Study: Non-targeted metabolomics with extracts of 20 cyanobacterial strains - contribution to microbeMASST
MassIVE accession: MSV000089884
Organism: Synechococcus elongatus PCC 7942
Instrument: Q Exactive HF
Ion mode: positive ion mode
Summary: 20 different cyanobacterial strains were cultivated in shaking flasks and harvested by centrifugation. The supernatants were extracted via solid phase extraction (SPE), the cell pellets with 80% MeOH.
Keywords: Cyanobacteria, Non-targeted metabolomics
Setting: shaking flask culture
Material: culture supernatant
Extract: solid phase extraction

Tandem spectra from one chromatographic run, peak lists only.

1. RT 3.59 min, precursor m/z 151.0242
msms <- data.frame(productMz = c(67.0545, 81.0700, 88.9006, 95.0857, 104.9576, 105.0697, 107.0859, 109.0650, 109.1015, 116.9665, 123.0808, 123.1165, 128.0197, 133.1014, 151.0241),
  I = c(2389, 4607, 2347, 4817, 2324, 3726, 3762, 3247, 4487, 2629, 3359, 3479, 3208, 3845, 10000))

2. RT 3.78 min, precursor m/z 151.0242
msms <- data.frame(productMz = c(54.8967, 64.9773, 75.0263, 81.0703, 93.0701, 95.0497, 95.0860, 105.0702, 107.0856, 109.0650, 109.1016, 123.0807, 151.0243),
  I = c(1970, 1708, 1917, 5884, 2224, 2605, 5688, 3323, 2634, 6230, 2253, 2776, 10000))

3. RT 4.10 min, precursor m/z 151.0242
msms <- data.frame(productMz = c(67.0548, 75.0263, 79.0549, 81.0706, 95.0861, 105.0708, 107.0860, 109.0651, 123.0807, 133.1015, 151.0245),
  I = c(2529, 2325, 2859, 3828, 3892, 4424, 2334, 5767, 2720, 2737, 10000))

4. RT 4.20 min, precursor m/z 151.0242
msms <- data.frame(productMz = c(67.0549, 81.0707, 95.0857, 105.0701, 107.0857, 109.0647, 109.1015, 123.0805, 123.1171, 128.0197, 151.0243),
  I = c(3906, 3508, 5801, 5542, 3752, 4434, 3450, 10000, 4419, 4326, 7607))

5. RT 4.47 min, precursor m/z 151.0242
msms <- data.frame(productMz = c(67.0546, 69.0702, 79.0551, 81.0704, 93.0703, 95.0131, 95.0494, 95.0858, 105.0702, 107.0854, 109.0649, 109.1011, 111.0215, 123.0803, 151.0240),
  I = c(4354, 2457, 2530, 6913, 4085, 3544, 3214, 8956, 6494, 3537, 9762, 4168, 2769, 6608, 10000))

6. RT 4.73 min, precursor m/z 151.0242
msms <- data.frame(productMz = c(67.0549, 73.0969, 81.0702, 93.0702, 95.0862, 105.0704, 109.0651, 109.1012, 123.0808, 123.1178, 151.0244),
  I = c(3350, 2657, 7657, 4166, 4082, 5847, 4829, 5964, 3903, 4317, 10000))

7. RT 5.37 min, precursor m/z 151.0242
msms <- data.frame(productMz = c(53.9249, 55.0548, 67.0549, 79.0549, 81.0704, 82.0151, 91.0540, 93.0542, 93.0704, 95.0497, 95.0859, 100.0246, 105.0707, 109.0650, 109.1012, 123.0806, 123.1169, 133.0651, 133.1007, 151.0240),
  I = c(1758, 1945, 2426, 2322, 5911, 1611, 1572, 1712, 3516, 2274, 3884, 2057, 3866, 5169, 3014, 4324, 3214, 2025, 1920, 10000))

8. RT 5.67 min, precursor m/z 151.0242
msms <- data.frame(productMz = c(67.0549, 69.0338, 81.0703, 93.0702, 95.0493, 95.0856, 100.0248, 105.0706, 109.0649, 109.1014, 123.1166, 128.0197, 151.0241),
  I = c(5120, 2710, 5498, 3079, 3598, 3079, 4082, 2982, 6969, 5693, 5624, 3304, 10000))

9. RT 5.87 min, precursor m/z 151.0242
msms <- data.frame(productMz = c(67.0550, 81.0704, 93.0704, 95.0858, 105.0703, 107.0854, 109.0651, 109.1015, 123.0805, 123.1170, 128.0191, 133.1016, 151.0244),
  I = c(4153, 10000, 6196, 5835, 6264, 3772, 9364, 5278, 6526, 5282, 3237, 3792, 8355))

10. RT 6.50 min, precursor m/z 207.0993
msms <- data.frame(productMz = c(57.0707, 105.0698, 107.0857, 109.0650, 109.1020, 121.1020, 123.0805, 149.0961, 162.1506, 189.1271, 207.0993),
  I = c(716, 725, 662, 637, 562, 617, 642, 789, 515, 926, 10000))

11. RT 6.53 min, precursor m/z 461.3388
msms <- data.frame(productMz = c(54.4518, 73.7345, 77.4688, 82.2894, 84.0812, 120.0813, 126.3311, 303.3393),
  I = c(355, 338, 344, 386, 10000, 1028, 390, 1437))

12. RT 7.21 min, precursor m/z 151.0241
msms <- data.frame(productMz = c(53.0393, 67.0549, 69.0342, 79.0547, 81.0704, 93.0703, 95.0495, 95.0858, 105.0704, 107.0857, 109.0650, 109.1016, 123.0807, 123.1172, 128.0196, 133.1016, 151.0242),
  I = c(2593, 5450, 2500, 3000, 9156, 9689, 4976, 7842, 7593, 5059, 8741, 6476, 5405, 6048, 5840, 6283, 10000))

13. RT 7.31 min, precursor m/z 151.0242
msms <- data.frame(productMz = c(67.0548, 81.0703, 93.0700, 95.0495, 95.0858, 105.0700, 107.0854, 109.0651, 109.1013, 123.0805, 123.1173, 128.0197, 133.1008, 151.0241),
  I = c(5416, 8383, 6286, 4409, 8650, 5407, 3369, 8360, 6966, 4738, 4487, 5176, 4342, 10000))

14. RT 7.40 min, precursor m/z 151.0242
msms <- data.frame(productMz = c(67.0548, 81.0701, 95.0496, 95.0860, 105.0701, 109.0651, 109.1012, 123.0804, 123.1168, 128.0191, 151.0242),
  I = c(4593, 9127, 5950, 7498, 5759, 8408, 7465, 6871, 3316, 3373, 10000))

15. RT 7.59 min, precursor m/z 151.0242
msms <- data.frame(productMz = c(67.0548, 81.0703, 83.9309, 93.0702, 95.0854, 105.0701, 107.0854, 109.0649, 109.1016, 123.0802, 123.1166, 128.0191, 133.1017, 151.0242),
  I = c(3539, 7472, 2434, 4807, 8694, 5821, 3068, 3819, 5175, 4767, 3619, 4672, 3138, 10000))

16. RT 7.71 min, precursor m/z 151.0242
msms <- data.frame(productMz = c(67.0549, 81.0703, 93.0703, 95.0494, 95.0858, 100.0242, 105.0699, 107.0859, 109.0650, 109.1015, 111.0184, 123.0804, 123.1167, 128.0194, 133.1011, 133.1210, 146.0316, 151.0237),
  I = c(5145, 8787, 3353, 3482, 9914, 2896, 4421, 2911, 7050, 6241, 2522, 4446, 6084, 5400, 2963, 3045, 2511, 10000))

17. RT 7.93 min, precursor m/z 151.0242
msms <- data.frame(productMz = c(81.0704, 93.0703, 95.0858, 105.0704, 107.0861, 109.0651, 109.1018, 123.0810, 123.1170, 128.0196, 133.1011, 151.0245),
  I = c(10000, 5470, 8706, 6643, 4477, 7252, 7134, 6673, 5978, 5177, 4252, 9243))

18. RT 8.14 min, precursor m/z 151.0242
msms <- data.frame(productMz = c(55.9988, 67.0551, 73.0476, 81.0705, 91.0545, 93.0705, 95.0862, 105.0702, 107.0859, 109.0652, 109.1015, 118.0355, 123.0805, 123.1005, 123.1167, 128.0195, 151.0243),
  I = c(2179, 4120, 2811, 7767, 2787, 2787, 6654, 6485, 3313, 8082, 6001, 3200, 6074, 5146, 2905, 6052, 10000))

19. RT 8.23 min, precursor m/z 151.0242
msms <- data.frame(productMz = c(67.0551, 81.0704, 93.0707, 95.0500, 95.0858, 99.9368, 105.0706, 107.0858, 109.0651, 109.1017, 123.1173, 128.0191, 134.8722, 146.0301, 151.0243),
  I = c(2830, 6978, 2479, 2922, 6377, 2576, 4639, 3596, 7163, 3562, 4314, 3738, 2206, 2754, 10000))

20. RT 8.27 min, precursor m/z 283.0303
msms <- data.frame(productMz = c(57.0323, 83.0860, 266.9987, 268.9779),
  I = c(282, 273, 1174, 10000))

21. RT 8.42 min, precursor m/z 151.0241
msms <- data.frame(productMz = c(63.0525, 67.0548, 81.0703, 93.0704, 95.0495, 95.0862, 105.0706, 107.0860, 109.0649, 109.1013, 123.0805, 123.1173, 128.0198, 133.1011, 146.0296, 151.0246),
  I = c(3098, 4183, 8785, 10000, 4587, 6476, 6511, 5677, 6679, 3947, 4462, 5289, 7487, 4192, 4447, 8588))

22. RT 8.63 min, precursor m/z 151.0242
msms <- data.frame(productMz = c(67.0548, 81.0703, 93.0700, 95.0494, 95.0859, 105.0697, 107.0860, 109.0648, 109.1012, 123.0804, 123.1168, 128.0192, 145.9234, 151.0239),
  I = c(3402, 10000, 7724, 3409, 8787, 5330, 3764, 7212, 5920, 4918, 4144, 6456, 2649, 9208))

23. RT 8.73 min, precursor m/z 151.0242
msms <- data.frame(productMz = c(73.0477, 81.0703, 93.0703, 95.0498, 95.0861, 105.0703, 107.0858, 109.0655, 109.1017, 112.9749, 123.0444, 123.0804, 123.1163, 128.0194, 133.1014, 151.0245),
  I = c(3018, 10000, 8314, 2701, 7847, 5624, 5661, 6664, 7296, 2549, 3615, 4580, 2960, 4861, 3515, 7839))

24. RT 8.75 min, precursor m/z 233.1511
msms <- data.frame(productMz = c(64.9897, 131.0860, 135.1178, 173.1328, 200.0836, 215.1069, 224.1942, 233.1517),
  I = c(611, 959, 733, 1284, 977, 1148, 903, 10000))

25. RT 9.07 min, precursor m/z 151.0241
msms <- data.frame(productMz = c(59.9183, 67.0550, 79.0547, 81.0702, 91.0545, 93.0703, 95.0494, 95.0859, 105.0699, 107.0858, 109.0650, 109.1010, 123.0808, 123.1168, 128.0194, 133.0643, 151.0244),
  I = c(2724, 4180, 2957, 10000, 3193, 5121, 4660, 9388, 6473, 3517, 8393, 6355, 3756, 4270, 4062, 4445, 8151))

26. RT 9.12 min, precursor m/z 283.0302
msms <- data.frame(productMz = c(65.2622, 83.0861, 158.5794, 178.4098, 219.6050, 266.9987, 268.9771),
  I = c(307, 373, 291, 305, 1010, 1567, 10000))

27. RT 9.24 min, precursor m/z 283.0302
msms <- data.frame(productMz = c(95.9452, 109.1015, 266.9991, 268.9775),
  I = c(308, 349, 1230, 10000))

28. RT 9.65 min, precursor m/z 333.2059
msms <- data.frame(productMz = c(81.0703, 95.0857, 105.0697, 107.0857, 109.1015, 119.0857, 121.1011, 123.0804, 123.1176, 133.0648, 133.1014, 135.0802, 143.0860, 145.1012, 151.0750, 153.0911, 157.1011, 159.0809, 159.1172, 161.0962, 171.1167, 173.1328, 197.1322, 201.1276, 279.1722, 297.1851, 315.1932, 333.2038),
  I = c(526, 1125, 591, 887, 813, 546, 472, 455, 715, 505, 739, 873, 394, 461, 1029, 614, 545, 634, 917, 1229, 539, 477, 602, 462, 457, 462, 970, 10000))

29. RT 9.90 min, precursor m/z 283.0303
msms <- data.frame(productMz = c(119.0859, 219.9164, 266.9998, 268.9778),
  I = c(378, 1205, 1375, 10000))

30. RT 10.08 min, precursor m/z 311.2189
msms <- data.frame(productMz = c(69.0706, 79.0549, 81.0705, 93.0704, 95.0861, 97.0656, 105.0702, 109.1016, 119.0859, 121.0659, 121.1013, 131.0855, 133.1016, 143.0850, 145.1015, 147.1178, 157.1014, 159.1171, 169.1016, 171.1171, 173.1326, 185.1324, 197.1322, 209.1329, 212.1544, 311.2214),
  I = c(1199, 1818, 1661, 2142, 1406, 841, 1648, 601, 2064, 558, 1053, 905, 1603, 732, 2045, 634, 890, 1615, 1049, 1748, 1045, 705, 1732, 1064, 1277, 10000))
